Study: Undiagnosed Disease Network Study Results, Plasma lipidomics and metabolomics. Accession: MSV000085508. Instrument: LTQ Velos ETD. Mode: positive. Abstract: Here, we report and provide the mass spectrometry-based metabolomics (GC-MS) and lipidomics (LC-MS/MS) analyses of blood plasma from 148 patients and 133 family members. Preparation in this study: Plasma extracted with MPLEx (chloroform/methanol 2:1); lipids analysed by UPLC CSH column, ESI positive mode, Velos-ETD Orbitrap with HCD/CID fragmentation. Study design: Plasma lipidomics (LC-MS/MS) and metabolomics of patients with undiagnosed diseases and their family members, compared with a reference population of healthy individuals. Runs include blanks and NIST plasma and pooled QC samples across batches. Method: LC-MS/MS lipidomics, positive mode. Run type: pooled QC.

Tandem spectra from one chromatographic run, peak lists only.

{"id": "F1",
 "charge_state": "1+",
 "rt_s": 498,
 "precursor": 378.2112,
 "peaks": [
  {"x": 319.1621, "I": 100},
  {"x": 360.2918, "I": 29},
  {"x": 361.1788, "I": 22},
  {"x": 97.0214, "I": 12},
  {"x": 157.1339, "I": 11},
  {"x": 115.0198, "I": 11},
  {"x": 113.0793, "I": 10},
  {"x": 248.1469, "I": 9},
  {"x": 318.1653, "I": 8},
  {"x": 320.1724, "I": 8},
  {"x": 101.0844, "I": 7},
  {"x": 123.0856, "I": 6},
  {"x": 99.1001, "I": 6},
  {"x": 343.2292, "I": 5},
  {"x": 141.1376, "I": 5},
  {"x": 111.1253, "I": 5},
  {"x": 142.0885, "I": 4},
  {"x": 95.0685, "I": 4},
  {"x": 359.3556, "I": 4},
  {"x": 159.1315, "I": 4},
  {"x": 195.1769, "I": 4},
  {"x": 231.2220, "I": 4}
]}

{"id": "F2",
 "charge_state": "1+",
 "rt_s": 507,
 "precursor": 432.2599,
 "peaks": [
  {"x": 415.3593, "I": 100},
  {"x": 416.2538, "I": 56},
  {"x": 397.3620, "I": 17},
  {"x": 414.4161, "I": 13},
  {"x": 373.1905, "I": 13},
  {"x": 345.2709, "I": 9},
  {"x": 375.2202, "I": 9},
  {"x": 321.0705, "I": 9},
  {"x": 387.4292, "I": 8},
  {"x": 322.9537, "I": 8},
  {"x": 319.1836, "I": 7},
  {"x": 398.3504, "I": 7},
  {"x": 389.3775, "I": 6},
  {"x": 405.3768, "I": 6},
  {"x": 333.2405, "I": 5},
  {"x": 303.1838, "I": 5},
  {"x": 391.3655, "I": 5},
  {"x": 123.0823, "I": 5},
  {"x": 249.1173, "I": 5},
  {"x": 335.2731, "I": 4},
  {"x": 247.1623, "I": 4},
  {"x": 275.1305, "I": 4}
]}

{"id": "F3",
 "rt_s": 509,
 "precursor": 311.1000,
 "peaks": [
  {"x": 293.1360, "I": 100},
  {"x": 275.2620, "I": 25},
  {"x": 251.2012, "I": 17},
  {"x": 123.0460, "I": 17},
  {"x": 265.2023, "I": 16},
  {"x": 223.0434, "I": 16},
  {"x": 151.1756, "I": 14},
  {"x": 181.1351, "I": 13},
  {"x": 237.0906, "I": 13},
  {"x": 253.1705, "I": 12},
  {"x": 137.1198, "I": 12},
  {"x": 165.1613, "I": 10},
  {"x": 109.0948, "I": 10},
  {"x": 193.2319, "I": 8},
  {"x": 279.2193, "I": 7},
  {"x": 195.0966, "I": 6},
  {"x": 211.1832, "I": 6},
  {"x": 191.1578, "I": 6},
  {"x": 233.1839, "I": 6},
  {"x": 207.1648, "I": 6},
  {"x": 249.1509, "I": 5},
  {"x": 283.2012, "I": 5}
]}

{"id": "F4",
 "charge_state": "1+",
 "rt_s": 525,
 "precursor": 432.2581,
 "peaks": [
  {"x": 415.3907, "I": 100},
  {"x": 416.3563, "I": 38},
  {"x": 397.3685, "I": 10},
  {"x": 320.9657, "I": 9},
  {"x": 373.2040, "I": 9},
  {"x": 375.3300, "I": 8},
  {"x": 323.0126, "I": 5},
  {"x": 387.4481, "I": 5},
  {"x": 289.1036, "I": 4},
  {"x": 405.4845, "I": 4},
  {"x": 319.0493, "I": 4},
  {"x": 401.4455, "I": 4},
  {"x": 398.3615, "I": 4},
  {"x": 303.2305, "I": 4},
  {"x": 317.3675, "I": 3},
  {"x": 389.3366, "I": 3},
  {"x": 123.1137, "I": 3},
  {"x": 345.3249, "I": 3},
  {"x": 219.1231, "I": 3},
  {"x": 335.2674, "I": 3},
  {"x": 191.2277, "I": 3},
  {"x": 424.7666, "I": 3}
]}

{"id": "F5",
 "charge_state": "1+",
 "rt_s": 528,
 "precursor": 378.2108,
 "peaks": [
  {"x": 360.3857, "I": 100},
  {"x": 361.2193, "I": 81},
  {"x": 157.0739, "I": 45},
  {"x": 97.0600, "I": 43},
  {"x": 115.1569, "I": 39},
  {"x": 101.1271, "I": 29},
  {"x": 123.1453, "I": 27},
  {"x": 141.1487, "I": 27},
  {"x": 113.0754, "I": 25},
  {"x": 343.1339, "I": 21},
  {"x": 318.1964, "I": 20},
  {"x": 248.2350, "I": 19},
  {"x": 111.1358, "I": 18},
  {"x": 142.1234, "I": 17},
  {"x": 195.1843, "I": 16},
  {"x": 342.0011, "I": 13},
  {"x": 319.2576, "I": 12},
  {"x": 137.1644, "I": 12},
  {"x": 95.1284, "I": 11},
  {"x": 159.0715, "I": 11},
  {"x": 231.0875, "I": 10},
  {"x": 320.8492, "I": 9}
]}

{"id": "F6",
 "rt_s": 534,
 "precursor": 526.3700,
 "peaks": [
  {"x": 184.0729, "I": 100},
  {"x": 185.0764, "I": 37},
  {"x": 186.0773, "I": 27},
  {"x": 526.3764, "I": 20},
  {"x": 104.1065, "I": 13},
  {"x": 508.3652, "I": 7},
  {"x": 283.2625, "I": 5},
  {"x": 199.1321, "I": 5},
  {"x": 133.0858, "I": 4},
  {"x": 105.1098, "I": 4},
  {"x": 470.1216, "I": 3},
  {"x": 327.2011, "I": 2},
  {"x": 177.1115, "I": 2}
]}

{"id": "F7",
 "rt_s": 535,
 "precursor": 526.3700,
 "peaks": [
  {"x": 508.3558, "I": 100},
  {"x": 509.3766, "I": 49},
  {"x": 184.0334, "I": 46},
  {"x": 185.0538, "I": 18},
  {"x": 186.0515, "I": 15},
  {"x": 506.4271, "I": 4},
  {"x": 517.7118, "I": 4},
  {"x": 327.1741, "I": 4},
  {"x": 466.2679, "I": 3},
  {"x": 491.4412, "I": 3},
  {"x": 468.2180, "I": 2},
  {"x": 438.2766, "I": 2},
  {"x": 470.1150, "I": 2},
  {"x": 283.2703, "I": 2},
  {"x": 480.4079, "I": 2},
  {"x": 395.2319, "I": 2},
  {"x": 490.2383, "I": 1},
  {"x": 467.2467, "I": 1},
  {"x": 353.3312, "I": 1},
  {"x": 296.0807, "I": 1},
  {"x": 471.1982, "I": 1},
  {"x": 496.5116, "I": 1}
]}

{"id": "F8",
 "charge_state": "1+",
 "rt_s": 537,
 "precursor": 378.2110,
 "peaks": [
  {"x": 360.2637, "I": 100},
  {"x": 361.2001, "I": 64},
  {"x": 99.0286, "I": 47},
  {"x": 157.1093, "I": 41},
  {"x": 97.1064, "I": 34},
  {"x": 113.0915, "I": 31},
  {"x": 115.0857, "I": 28},
  {"x": 111.1086, "I": 27},
  {"x": 141.0532, "I": 25},
  {"x": 248.1082, "I": 24},
  {"x": 318.2071, "I": 24},
  {"x": 101.0917, "I": 22},
  {"x": 343.2513, "I": 15},
  {"x": 137.1104, "I": 15},
  {"x": 319.1205, "I": 14},
  {"x": 195.1509, "I": 13},
  {"x": 342.3456, "I": 11},
  {"x": 109.1312, "I": 11},
  {"x": 159.1029, "I": 10},
  {"x": 181.1267, "I": 9},
  {"x": 142.1496, "I": 9},
  {"x": 191.1392, "I": 9}
]}

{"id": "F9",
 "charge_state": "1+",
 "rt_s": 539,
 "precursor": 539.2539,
 "peaks": [
  {"x": 483.1815, "I": 100},
  {"x": 159.0488, "I": 41},
  {"x": 231.0325, "I": 33},
  {"x": 253.1148, "I": 17},
  {"x": 174.9965, "I": 17},
  {"x": 521.4268, "I": 16},
  {"x": 479.2192, "I": 6},
  {"x": 131.0292, "I": 5},
  {"x": 409.3262, "I": 5},
  {"x": 522.3933, "I": 4},
  {"x": 451.1549, "I": 4},
  {"x": 530.0491, "I": 3},
  {"x": 520.5259, "I": 3},
  {"x": 295.0946, "I": 3},
  {"x": 481.2540, "I": 3},
  {"x": 287.1811, "I": 3},
  {"x": 465.3587, "I": 2},
  {"x": 503.2808, "I": 2},
  {"x": 425.2143, "I": 2},
  {"x": 141.1152, "I": 2},
  {"x": 339.1427, "I": 2},
  {"x": 144.1350, "I": 1}
]}

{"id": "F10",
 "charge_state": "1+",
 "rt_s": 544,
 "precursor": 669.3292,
 "peaks": [
  {"x": 613.3251, "I": 100},
  {"x": 651.4506, "I": 10},
  {"x": 539.3663, "I": 7},
  {"x": 369.1871, "I": 6},
  {"x": 611.4866, "I": 6},
  {"x": 609.3668, "I": 5},
  {"x": 581.4232, "I": 4},
  {"x": 557.2961, "I": 4},
  {"x": 425.2462, "I": 3},
  {"x": 367.2301, "I": 3},
  {"x": 595.3381, "I": 3},
  {"x": 311.2571, "I": 2},
  {"x": 652.3602, "I": 2},
  {"x": 325.1135, "I": 2},
  {"x": 481.4294, "I": 2},
  {"x": 555.3678, "I": 2},
  {"x": 250.9973, "I": 2},
  {"x": 307.1807, "I": 2},
  {"x": 483.3687, "I": 2},
  {"x": 351.2273, "I": 2},
  {"x": 411.2437, "I": 2},
  {"x": 195.1289, "I": 2}
]}

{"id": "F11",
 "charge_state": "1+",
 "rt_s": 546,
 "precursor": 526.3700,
 "peaks": [
  {"x": 184.0729, "I": 100},
  {"x": 104.1066, "I": 38},
  {"x": 185.0766, "I": 34},
  {"x": 186.0772, "I": 23},
  {"x": 526.3758, "I": 22},
  {"x": 105.1098, "I": 12},
  {"x": 508.3653, "I": 10},
  {"x": 507.3634, "I": 5},
  {"x": 343.3098, "I": 2},
  {"x": 124.9994, "I": 2},
  {"x": 106.1104, "I": 2},
  {"x": 342.3076, "I": 1},
  {"x": 258.1093, "I": 1}
]}

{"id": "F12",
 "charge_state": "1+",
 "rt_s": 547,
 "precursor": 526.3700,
 "peaks": [
  {"x": 507.4211, "I": 100},
  {"x": 508.2829, "I": 27},
  {"x": 184.1126, "I": 22},
  {"x": 185.0668, "I": 7},
  {"x": 186.0677, "I": 1}
]}

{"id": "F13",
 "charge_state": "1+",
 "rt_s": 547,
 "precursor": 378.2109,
 "peaks": [
  {"x": 378.2056, "I": 100},
  {"x": 360.3039, "I": 65},
  {"x": 99.0583, "I": 46},
  {"x": 361.2987, "I": 42},
  {"x": 115.1267, "I": 26},
  {"x": 248.2414, "I": 25},
  {"x": 157.1353, "I": 21},
  {"x": 318.2881, "I": 19},
  {"x": 111.0104, "I": 18},
  {"x": 97.1312, "I": 17},
  {"x": 113.1436, "I": 17},
  {"x": 95.1187, "I": 16},
  {"x": 343.1720, "I": 16},
  {"x": 101.1234, "I": 11},
  {"x": 320.3032, "I": 11},
  {"x": 142.0902, "I": 8},
  {"x": 290.2235, "I": 7},
  {"x": 195.1573, "I": 6},
  {"x": 155.0386, "I": 6},
  {"x": 332.3450, "I": 6},
  {"x": 124.1414, "I": 5},
  {"x": 171.1439, "I": 5}
]}

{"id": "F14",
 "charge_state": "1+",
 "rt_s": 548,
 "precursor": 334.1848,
 "peaks": [
  {"x": 317.2103, "I": 100},
  {"x": 316.1913, "I": 72},
  {"x": 171.1839, "I": 38},
  {"x": 215.2229, "I": 26},
  {"x": 109.1351, "I": 19},
  {"x": 101.0482, "I": 18},
  {"x": 157.1109, "I": 16},
  {"x": 113.0467, "I": 16},
  {"x": 111.1005, "I": 16},
  {"x": 167.1524, "I": 15},
  {"x": 115.1444, "I": 14},
  {"x": 274.2746, "I": 13},
  {"x": 299.2643, "I": 13},
  {"x": 169.2029, "I": 12},
  {"x": 149.1744, "I": 10},
  {"x": 276.2666, "I": 10},
  {"x": 152.8756, "I": 9},
  {"x": 257.2091, "I": 8},
  {"x": 204.2018, "I": 8},
  {"x": 131.0783, "I": 7},
  {"x": 281.2881, "I": 7},
  {"x": 123.0853, "I": 6}
]}

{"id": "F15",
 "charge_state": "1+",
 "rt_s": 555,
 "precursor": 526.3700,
 "peaks": [
  {"x": 184.0728, "I": 100},
  {"x": 104.1065, "I": 45},
  {"x": 185.0764, "I": 39},
  {"x": 526.3755, "I": 32},
  {"x": 186.0770, "I": 26},
  {"x": 105.1097, "I": 14},
  {"x": 508.3652, "I": 12},
  {"x": 343.3101, "I": 3},
  {"x": 258.1100, "I": 2},
  {"x": 106.1100, "I": 2},
  {"x": 125.0004, "I": 1},
  {"x": 449.2918, "I": 1},
  {"x": 184.0470, "I": 1}
]}

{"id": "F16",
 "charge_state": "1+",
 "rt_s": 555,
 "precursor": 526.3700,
 "peaks": [
  {"x": 508.3458, "I": 100},
  {"x": 507.4243, "I": 41},
  {"x": 184.0618, "I": 25},
  {"x": 185.0515, "I": 9},
  {"x": 186.0716, "I": 5},
  {"x": 506.4413, "I": 4},
  {"x": 509.3353, "I": 1}
]}

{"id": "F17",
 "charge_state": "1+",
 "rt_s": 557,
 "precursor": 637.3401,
 "peaks": [
  {"x": 581.2795, "I": 100},
  {"x": 637.3401, "I": 98},
  {"x": 353.1868, "I": 95},
  {"x": 525.2175, "I": 25},
  {"x": 165.0307, "I": 13},
  {"x": 297.1243, "I": 11},
  {"x": 241.0619, "I": 7},
  {"x": 229.0982, "I": 2},
  {"x": 239.0827, "I": 2},
  {"x": 469.1537, "I": 2},
  {"x": 393.0856, "I": 1}
]}

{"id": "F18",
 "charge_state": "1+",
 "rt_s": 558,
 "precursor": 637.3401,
 "peaks": [
  {"x": 581.2765, "I": 100},
  {"x": 637.3389, "I": 25},
  {"x": 353.1899, "I": 10},
  {"x": 525.1967, "I": 4},
  {"x": 582.0575, "I": 1}
]}

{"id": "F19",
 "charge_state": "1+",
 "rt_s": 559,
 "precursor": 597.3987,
 "peaks": [
  {"x": 219.1780, "I": 100},
  {"x": 580.4030, "I": 18},
  {"x": 579.6757, "I": 8},
  {"x": 524.1263, "I": 6},
  {"x": 219.7907, "I": 3},
  {"x": 578.7255, "I": 2},
  {"x": 203.1281, "I": 2}
]}

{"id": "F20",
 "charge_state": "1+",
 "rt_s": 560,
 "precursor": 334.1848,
 "peaks": [
  {"x": 317.1566, "I": 100},
  {"x": 316.2288, "I": 57},
  {"x": 97.1348, "I": 26},
  {"x": 171.1381, "I": 26},
  {"x": 169.1531, "I": 25},
  {"x": 298.9332, "I": 21},
  {"x": 149.0898, "I": 20},
  {"x": 157.0430, "I": 16},
  {"x": 113.0921, "I": 15},
  {"x": 115.0872, "I": 14},
  {"x": 141.1439, "I": 12},
  {"x": 215.0301, "I": 11},
  {"x": 123.1473, "I": 11},
  {"x": 257.0530, "I": 10},
  {"x": 109.1164, "I": 10},
  {"x": 99.1113, "I": 10},
  {"x": 204.1484, "I": 9},
  {"x": 274.1298, "I": 9},
  {"x": 111.1008, "I": 9},
  {"x": 167.1117, "I": 8},
  {"x": 292.3042, "I": 7},
  {"x": 224.9455, "I": 6}
]}

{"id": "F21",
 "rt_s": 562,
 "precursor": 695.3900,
 "peaks": [
  {"x": 637.3400, "I": 100},
  {"x": 695.3954, "I": 45},
  {"x": 581.2778, "I": 16},
  {"x": 353.1859, "I": 6},
  {"x": 123.0416, "I": 3},
  {"x": 184.0729, "I": 2},
  {"x": 181.0836, "I": 2},
  {"x": 123.0796, "I": 1},
  {"x": 209.0782, "I": 1},
  {"x": 425.7042, "I": 1},
  {"x": 438.2490, "I": 1},
  {"x": 101.0592, "I": 1},
  {"x": 137.0568, "I": 1},
  {"x": 393.1905, "I": 1},
  {"x": 464.0614, "I": 1},
  {"x": 478.8065, "I": 1},
  {"x": 379.2114, "I": 1},
  {"x": 417.1771, "I": 1},
  {"x": 290.1670, "I": 1},
  {"x": 575.3550, "I": 1}
]}

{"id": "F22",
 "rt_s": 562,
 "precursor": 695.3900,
 "peaks": [
  {"x": 637.3620, "I": 100},
  {"x": 677.3104, "I": 6},
  {"x": 635.4122, "I": 3},
  {"x": 565.3267, "I": 3},
  {"x": 607.3978, "I": 1},
  {"x": 439.2693, "I": 1},
  {"x": 621.4430, "I": 1},
  {"x": 581.3490, "I": 1},
  {"x": 505.2648, "I": 1},
  {"x": 678.5319, "I": 1}
]}

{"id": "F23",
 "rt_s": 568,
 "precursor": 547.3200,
 "peaks": [
  {"x": 529.3945, "I": 100},
  {"x": 487.2653, "I": 75},
  {"x": 530.3746, "I": 37},
  {"x": 417.1151, "I": 28},
  {"x": 488.3243, "I": 27},
  {"x": 528.4781, "I": 21},
  {"x": 511.4066, "I": 14},
  {"x": 489.3889, "I": 13},
  {"x": 512.3185, "I": 13},
  {"x": 503.3112, "I": 12},
  {"x": 459.3294, "I": 12},
  {"x": 447.3929, "I": 7},
  {"x": 501.4197, "I": 7},
  {"x": 309.3356, "I": 6},
  {"x": 471.3395, "I": 6},
  {"x": 265.1804, "I": 5},
  {"x": 415.2643, "I": 5},
  {"x": 387.2979, "I": 5},
  {"x": 327.2156, "I": 5},
  {"x": 485.4935, "I": 5},
  {"x": 341.2327, "I": 5},
  {"x": 373.1819, "I": 5}
]}

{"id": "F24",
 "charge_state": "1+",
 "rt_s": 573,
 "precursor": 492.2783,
 "peaks": [
  {"x": 474.4081, "I": 100},
  {"x": 475.2922, "I": 41},
  {"x": 473.4076, "I": 34},
  {"x": 432.1705, "I": 30},
  {"x": 362.2707, "I": 25},
  {"x": 457.2946, "I": 19},
  {"x": 123.0562, "I": 15},
  {"x": 483.3596, "I": 11},
  {"x": 371.2422, "I": 10},
  {"x": 157.0078, "I": 9},
  {"x": 434.2624, "I": 8},
  {"x": 429.3524, "I": 8},
  {"x": 455.5360, "I": 8},
  {"x": 484.0187, "I": 7},
  {"x": 404.2755, "I": 7},
  {"x": 113.0872, "I": 7},
  {"x": 417.0591, "I": 6},
  {"x": 111.1287, "I": 6},
  {"x": 418.2642, "I": 6},
  {"x": 319.2668, "I": 5},
  {"x": 415.3870, "I": 5},
  {"x": 248.1516, "I": 5}
]}

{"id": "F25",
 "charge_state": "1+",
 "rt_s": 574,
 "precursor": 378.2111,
 "peaks": [
  {"x": 360.3179, "I": 100},
  {"x": 361.1891, "I": 93},
  {"x": 99.0677, "I": 71},
  {"x": 157.0993, "I": 62},
  {"x": 115.0944, "I": 48},
  {"x": 111.1089, "I": 46},
  {"x": 248.0948, "I": 45},
  {"x": 113.0840, "I": 44},
  {"x": 97.0770, "I": 43},
  {"x": 123.1438, "I": 38},
  {"x": 318.3075, "I": 28},
  {"x": 343.3296, "I": 21},
  {"x": 109.1449, "I": 17},
  {"x": 159.1384, "I": 16},
  {"x": 131.0916, "I": 14},
  {"x": 336.0865, "I": 13},
  {"x": 139.0887, "I": 11},
  {"x": 137.1701, "I": 10},
  {"x": 231.1553, "I": 10},
  {"x": 331.3333, "I": 10},
  {"x": 193.1625, "I": 10},
  {"x": 287.2105, "I": 9}
]}

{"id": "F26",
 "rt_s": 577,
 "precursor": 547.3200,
 "peaks": [
  {"x": 529.4547, "I": 100},
  {"x": 487.2988, "I": 42},
  {"x": 530.3974, "I": 38},
  {"x": 528.5756, "I": 30},
  {"x": 417.2434, "I": 24},
  {"x": 459.3229, "I": 17},
  {"x": 488.3206, "I": 16},
  {"x": 489.3676, "I": 14},
  {"x": 511.3948, "I": 11},
  {"x": 538.8720, "I": 9},
  {"x": 485.3894, "I": 9},
  {"x": 503.3007, "I": 9},
  {"x": 512.3855, "I": 8},
  {"x": 405.3246, "I": 6},
  {"x": 309.3453, "I": 6},
  {"x": 473.4313, "I": 6},
  {"x": 447.1671, "I": 6},
  {"x": 501.3729, "I": 6},
  {"x": 433.2136, "I": 6},
  {"x": 389.3112, "I": 6},
  {"x": 419.2145, "I": 5},
  {"x": 524.9669, "I": 5}
]}

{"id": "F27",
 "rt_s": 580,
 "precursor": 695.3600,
 "peaks": [
  {"x": 677.4630, "I": 100},
  {"x": 635.2886, "I": 82},
  {"x": 565.2546, "I": 61},
  {"x": 637.3644, "I": 56},
  {"x": 676.7678, "I": 37},
  {"x": 659.5782, "I": 35},
  {"x": 607.4978, "I": 30},
  {"x": 581.3011, "I": 23},
  {"x": 413.2361, "I": 21},
  {"x": 651.4186, "I": 20},
  {"x": 451.2881, "I": 19},
  {"x": 621.1602, "I": 18},
  {"x": 397.1995, "I": 16},
  {"x": 509.4604, "I": 15},
  {"x": 437.2871, "I": 15},
  {"x": 523.2589, "I": 15},
  {"x": 407.2596, "I": 15},
  {"x": 449.3658, "I": 14},
  {"x": 281.0848, "I": 14},
  {"x": 575.5885, "I": 14},
  {"x": 619.4214, "I": 14},
  {"x": 507.3751, "I": 14}
]}

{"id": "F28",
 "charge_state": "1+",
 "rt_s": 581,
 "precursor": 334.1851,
 "peaks": [
  {"x": 317.2448, "I": 100},
  {"x": 316.2693, "I": 75},
  {"x": 169.2008, "I": 35},
  {"x": 97.1245, "I": 30},
  {"x": 99.1093, "I": 27},
  {"x": 171.0499, "I": 27},
  {"x": 115.0292, "I": 24},
  {"x": 111.1257, "I": 22},
  {"x": 157.1855, "I": 22},
  {"x": 113.1515, "I": 21},
  {"x": 299.2320, "I": 20},
  {"x": 215.1859, "I": 18},
  {"x": 167.1290, "I": 16},
  {"x": 274.2710, "I": 15},
  {"x": 155.1726, "I": 13},
  {"x": 131.0853, "I": 13},
  {"x": 137.1361, "I": 12},
  {"x": 257.0376, "I": 12},
  {"x": 204.2085, "I": 11},
  {"x": 123.1020, "I": 10},
  {"x": 289.2322, "I": 9},
  {"x": 149.0883, "I": 9}
]}

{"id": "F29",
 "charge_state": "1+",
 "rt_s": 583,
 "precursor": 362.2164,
 "peaks": [
  {"x": 345.1874, "I": 100},
  {"x": 344.2070, "I": 33},
  {"x": 98.9943, "I": 17},
  {"x": 157.0685, "I": 15},
  {"x": 113.0067, "I": 14},
  {"x": 123.0935, "I": 12},
  {"x": 97.1035, "I": 12},
  {"x": 327.1662, "I": 9},
  {"x": 302.1211, "I": 8},
  {"x": 232.2067, "I": 8},
  {"x": 181.1266, "I": 8},
  {"x": 111.0792, "I": 7},
  {"x": 101.0993, "I": 7},
  {"x": 115.1320, "I": 6},
  {"x": 271.2886, "I": 5},
  {"x": 287.3081, "I": 5},
  {"x": 141.1342, "I": 5},
  {"x": 243.2397, "I": 5},
  {"x": 299.2050, "I": 5},
  {"x": 303.2159, "I": 4},
  {"x": 215.1902, "I": 4},
  {"x": 295.2280, "I": 4}
]}

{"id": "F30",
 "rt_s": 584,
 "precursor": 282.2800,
 "peaks": [
  {"x": 265.2799, "I": 100},
  {"x": 247.2625, "I": 60},
  {"x": 264.2830, "I": 7},
  {"x": 198.1676, "I": 4},
  {"x": 184.2065, "I": 4},
  {"x": 149.1275, "I": 3},
  {"x": 135.1675, "I": 3},
  {"x": 212.2087, "I": 3},
  {"x": 142.1418, "I": 3},
  {"x": 163.1470, "I": 3},
  {"x": 156.1577, "I": 3},
  {"x": 151.1870, "I": 3},
  {"x": 226.2148, "I": 3},
  {"x": 128.1624, "I": 3},
  {"x": 170.2212, "I": 3},
  {"x": 111.1093, "I": 3},
  {"x": 114.1219, "I": 2},
  {"x": 177.2057, "I": 2},
  {"x": 123.1554, "I": 2},
  {"x": 153.1722, "I": 2},
  {"x": 109.1037, "I": 2},
  {"x": 125.1213, "I": 2}
]}
